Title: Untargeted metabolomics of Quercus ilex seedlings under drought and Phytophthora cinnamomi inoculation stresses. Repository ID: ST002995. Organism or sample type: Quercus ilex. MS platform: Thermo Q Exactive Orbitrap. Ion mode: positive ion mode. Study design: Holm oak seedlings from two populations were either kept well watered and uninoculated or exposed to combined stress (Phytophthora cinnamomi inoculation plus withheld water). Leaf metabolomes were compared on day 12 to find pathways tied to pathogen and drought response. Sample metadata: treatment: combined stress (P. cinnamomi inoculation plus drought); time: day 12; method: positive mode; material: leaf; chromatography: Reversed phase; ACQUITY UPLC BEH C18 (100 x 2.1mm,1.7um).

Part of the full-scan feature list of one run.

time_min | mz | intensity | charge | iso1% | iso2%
11.05 | 429.2395 | 5.3e6 | 1 | 24 | -
11.05 | 332.2919 | 4.1e6 | - | - | -
11.05 | 450.3572 | 2.2e6 | - | - | -
11.05 | 310.3100 | 1.7e6 | - | - | -
11.06 | 371.3150 | 2.5e6 | - | - | -
11.06 | 536.6122 | 1.8e6 | - | - | -
11.09 | 381.2969 | 6.0e6 | - | - | -
11.10 | 185.0418 | 3.2e6 | - | - | -
11.12 | 481.2836 | 2.2e6 | - | - | -
11.13 | 116.9901 | 9.1e5 | - | - | -
11.18 | 679.5475 | 5.5e6 | 1 | 46 | -
11.21 | 411.3439 | 9.7e5 | - | - | -
11.25 | 217.0680 | 1.4e6 | - | - | -
11.27 | 334.3075 | 1.1e6 | - | - | -
11.29 | 478.3884 | 9.9e5 | - | - | -
11.30 | 457.2707 | 2.6e6 | 1 | 30 | -
11.31 | 419.3150 | 4.0e6 | 1 | 28 | -
11.31 | 116.9900 | 1.1e6 | - | - | -
11.32 | 360.3231 | 6.8e6 | - | - | -
11.35 | 116.9817 | 1.2e6 | - | - | -
11.36 | 455.3125 | 2.7e6 | 1 | 31 | -
11.38 | 149.0176 | 1.2e6 | - | - | -
11.38 | 533.2845 | 1.1e6 | - | - | -
11.39 | 116.9900 | 1.1e6 | - | - | -
11.43 | 116.9818 | 1.1e6 | - | - | -
11.47 | 116.9818 | 1.6e6 | - | - | -
11.47 | 201.1017 | 8.4e5 | - | - | -
11.51 | 449.3596 | 1.0e6 | - | - | -
11.53 | 603.5426 | 1.8e6 | - | - | -
11.55 | 485.3022 | 9.8e5 | - | - | -
11.56 | 447.3449 | 1.5e6 | - | - | -
11.59 | 362.3389 | 1.3e6 | - | - | -
11.61 | 441.3332 | 3.1e6 | - | - | -
11.61 | 116.9901 | 1.2e6 | - | - | -
11.65 | 201.0998 | 9.9e5 | - | - | -
11.74 | 173.9846 | 2.0e6 | - | - | -
11.77 | 116.9817 | 1.4e6 | - | - | -
11.79 | 631.5739 | 8.4e6 | 1 | 36 | -
11.79 | 149.0057 | 1.7e6 | - | - | -
11.85 | 628.8583 | 8.9e5 | - | - | -
11.85 | 409.3095 | 8.7e5 | - | - | -
11.85 | 133.0292 | 7.9e5 | - | - | -
11.86 | 116.9821 | 1.2e6 | - | - | -
11.88 | 255.1562 | 9.3e5 | - | - | -
11.92 | 116.9901 | 1.2e6 | - | - | -
11.95 | 430.9131 | 2.2e6 | - | - | -
11.99 | 116.9815 | 1.4e6 | - | - | -
12.00 | 201.1002 | 1.1e6 | - | - | -
12.01 | 961.8030 | 5.6e6 | 1 | 67 | -
12.03 | 569.3806 | 5.4e6 | 1 | 38 | -
12.03 | 492.8836 | 1.8e6 | - | - | -
12.05 | 685.4349 | 7.9e6 | 1 | 46 | -
12.05 | 492.4406 | 3.8e6 | - | - | -
12.05 | 722.5267 | 2.7e6 | - | - | -
12.05 | 663.4527 | 1.9e6 | 1 | 54 | -
12.09 | 929.8247 | 2.9e6 | 1 | 59 | -
12.09 | 133.0295 | 8.4e5 | - | - | -
12.17 | 498.9004 | 1.3e6 | - | - | -
12.18 | 362.9258 | 2.9e6 | - | - | -
12.18 | 116.9818 | 1.7e6 | - | - | -
12.18 | 133.0295 | 8.9e5 | - | - | -
12.18 | 199.0937 | 8.2e5 | - | - | -
12.21 | 116.9817 | 1.5e6 | - | - | -
12.22 | 287.1323 | 8.8e5 | - | - | -
12.25 | 149.0179 | 1.6e6 | - | - | -
12.25 | 116.9900 | 1.3e6 | - | - | -
12.27 | 149.0063 | 1.6e6 | - | - | -
12.29 | 560.8709 | 1.2e6 | - | - | -
12.33 | 149.0064 | 1.9e6 | - | - | -
12.33 | 116.9822 | 1.5e6 | - | - | -
12.36 | 213.1092 | 8.1e5 | - | - | -
12.40 | 566.8878 | 8.4e5 | - | - | -
12.43 | 75.0996 | 1.0e6 | - | - | -
12.44 | 201.1004 | 1.3e6 | - | - | -
12.45 | 197.0782 | 1.5e6 | - | - | -
12.48 | 133.0023 | 3.0e6 | - | - | -
12.49 | 173.0782 | 6.0e6 | - | - | -
12.49 | 356.9089 | 3.9e6 | - | - | -
12.49 | 563.4639 | 9.0e5 | - | - | -
12.49 | 254.8991 | 8.0e5 | - | - | -
12.51 | 258.9265 | 1.0e6 | - | - | -
12.51 | 272.9441 | 1.0e6 | - | - | -
12.51 | 239.1613 | 9.3e5 | - | - | -
12.51 | 133.0386 | 8.4e5 | - | - | -
12.52 | 116.1432 | 2.5e6 | - | - | -
12.52 | 236.0712 | 1.9e6 | - | - | -
12.52 | 116.9901 | 1.4e6 | - | - | -
12.53 | 589.4795 | 8.8e5 | - | - | -
12.56 | 239.1251 | 8.3e5 | - | - | -
12.57 | 554.8541 | 8.4e5 | - | - | -
12.61 | 498.8499 | 8.1e5 | - | - | -
12.65 | 193.0555 | 1.1e6 | - | - | -
12.66 | 149.0059 | 1.7e6 | - | - | -
12.66 | 203.1131 | 1.6e6 | - | - | -
12.66 | 430.8622 | 1.3e6 | - | - | -
12.67 | 475.4139 | 2.5e6 | - | - | -
12.67 | 560.5032 | 2.0e6 | - | - | -
12.67 | 576.5345 | 1.7e6 | 1 | 39 | -
12.67 | 149.0181 | 1.7e6 | - | - | -
12.67 | 562.5191 | 1.6e6 | - | - | -
12.67 | 107.0490 | 1.5e6 | - | - | -
12.67 | 615.4290 | 1.5e6 | - | - | -
12.67 | 590.5496 | 1.1e6 | - | - | -
12.70 | 108.0806 | 2.1e6 | - | - | -
12.71 | 167.0581 | 5.4e6 | - | - | -
12.71 | 122.0962 | 2.7e6 | - | - | -
12.71 | 163.0128 | 2.5e6 | - | - | -
12.71 | 174.0609 | 2.1e6 | - | - | -
12.71 | 300.9045 | 2.1e6 | - | - | -
12.71 | 204.9568 | 1.5e6 | - | - | -
12.71 | 278.9227 | 1.0e6 | - | - | -
12.71 | 436.8791 | 1.0e6 | - | - | -
12.71 | 284.8887 | 8.5e5 | - | - | -
12.73 | 294.9386 | 5.0e6 | - | - | -
12.73 | 202.1799 | 3.9e6 | - | - | -
12.73 | 424.8962 | 2.8e6 | - | - | -
12.73 | 116.9817 | 1.5e6 | - | - | -
12.73 | 133.0293 | 1.1e6 | - | - | -
12.74 | 88.1119 | 7.8e6 | - | - | -
12.74 | 158.1537 | 2.0e6 | - | - | -
12.78 | 129.0300 | 2.1e6 | - | - | -
12.78 | 211.1301 | 1.6e6 | - | - | -
12.79 | 149.0230 | 3.1e6 | - | - | -
12.79 | 551.4428 | 1.9e6 | - | - | -
12.79 | 130.1589 | 1.9e6 | - | - | -
12.79 | 103.1309 | 8.3e5 | - | - | -
12.80 | 141.0884 | 1.6e6 | - | - | -
12.80 | 107.0370 | 8.2e5 | - | - | -
12.83 | 201.1017 | 1.2e6 | - | - | -
12.84 | 116.9905 | 1.4e6 | - | - | -
12.85 | 232.9171 | 2.6e6 | - | - | -
12.85 | 249.1094 | 8.2e5 | - | - | -
12.87 | 157.0833 | 3.3e6 | - | - | -
12.87 | 281.0477 | 2.1e6 | - | - | -
12.87 | 199.1303 | 1.7e6 | - | - | -
12.87 | 368.8917 | 1.2e6 | - | - | -
12.87 | 155.1040 | 1.1e6 | - | - | -
12.88 | 151.0813 | 3.3e6 | - | - | -
12.88 | 168.9955 | 2.2e6 | 1 | 14 | -
12.88 | 294.8877 | 2.0e6 | - | - | -
12.88 | 362.8748 | 1.8e6 | - | - | -
12.88 | 262.9067 | 1.7e6 | - | - | -
12.88 | 88.0755 | 1.3e6 | - | - | -
12.89 | 137.0657 | 3.9e6 | - | - | -
12.89 | 116.9818 | 1.5e6 | - | - | -
12.89 | 201.1003 | 1.3e6 | - | - | -
12.89 | 133.0293 | 1.2e6 | - | - | -
12.89 | 204.0557 | 8.9e5 | - | - | -
12.91 | 215.0522 | 2.9e6 | - | - | -
12.91 | 171.0989 | 1.8e6 | - | - | -
12.91 | 269.0969 | 1.4e6 | - | - | -
12.91 | 169.0832 | 1.1e6 | - | - | -
12.93 | 173.9847 | 2.4e6 | - | - | -
12.93 | 217.1042 | 1.3e6 | - | - | -
12.93 | 225.1093 | 9.3e5 | - | - | -
12.93 | 171.0737 | 8.0e5 | - | - | -
12.94 | 216.9792 | 1.0e6 | - | - | -
12.96 | 185.1145 | 7.2e6 | 1 | 10 | -
12.96 | 183.0989 | 5.4e6 | - | - | -
12.96 | 139.0728 | 4.7e6 | - | - | -
12.96 | 226.9001 | 1.8e6 | - | - | -
12.96 | 133.0302 | 1.0e6 | - | - | -
12.96 | 120.0559 | 9.7e5 | - | - | -
12.97 | 129.0520 | 7.2e6 | - | - | -
12.97 | 119.0188 | 3.5e6 | - | - | -
12.97 | 116.9817 | 2.0e6 | - | - | -
12.97 | 591.4953 | 1.1e6 | - | - | -
12.98 | 120.9660 | 4.6e6 | - | - | -
12.98 | 166.0613 | 3.9e6 | - | - | -
12.98 | 116.9900 | 1.7e6 | - | - | -
12.98 | 340.8930 | 1.4e6 | - | - | -
13.00 | 184.9731 | 6.3e6 | - | - | -
13.00 | 119.0551 | 6.2e6 | - | - | -
13.00 | 161.0292 | 5.7e6 | - | - | -
13.00 | 105.0395 | 5.5e6 | 1 | 14 | 15
13.00 | 151.0449 | 4.5e6 | - | - | -
13.00 | 204.9183 | 3.5e6 | - | - | -
13.00 | 102.0090 | 3.2e6 | - | - | -
13.00 | 201.1193 | 1.4e6 | - | - | -
13.00 | 424.8453 | 9.0e5 | - | - | -
13.01 | 185.0057 | 1.9e6 | - | - | -
13.01 | 418.8793 | 1.8e6 | - | - | -
13.01 | 324.2166 | 1.1e6 | - | - | -
13.02 | 152.9469 | 7.8e6 | - | - | -
13.02 | 173.9846 | 3.3e6 | - | - | -
13.02 | 116.9818 | 3.2e6 | - | - | -
13.02 | 116.1069 | 2.1e6 | - | - | -
13.02 | 110.0085 | 1.5e6 | - | - | -
13.02 | 356.8579 | 1.3e6 | - | - | -
13.02 | 486.8666 | 1.3e6 | - | - | -
13.02 | 166.0641 | 1.1e6 | - | - | -
13.03 | 236.9444 | 4.3e6 | - | - | -
13.03 | 149.0055 | 3.7e6 | - | - | -
13.03 | 350.8922 | 2.8e6 | - | - | -
13.03 | 144.0324 | 2.2e6 | - | - | -
13.03 | 247.1023 | 1.2e6 | - | - | -
13.03 | 617.5109 | 1.1e6 | - | - | -
13.03 | 121.0526 | 9.6e5 | - | - | -
13.03 | 230.9659 | 8.4e5 | - | - | -
13.05 | 282.9047 | 3.8e6 | - | - | -
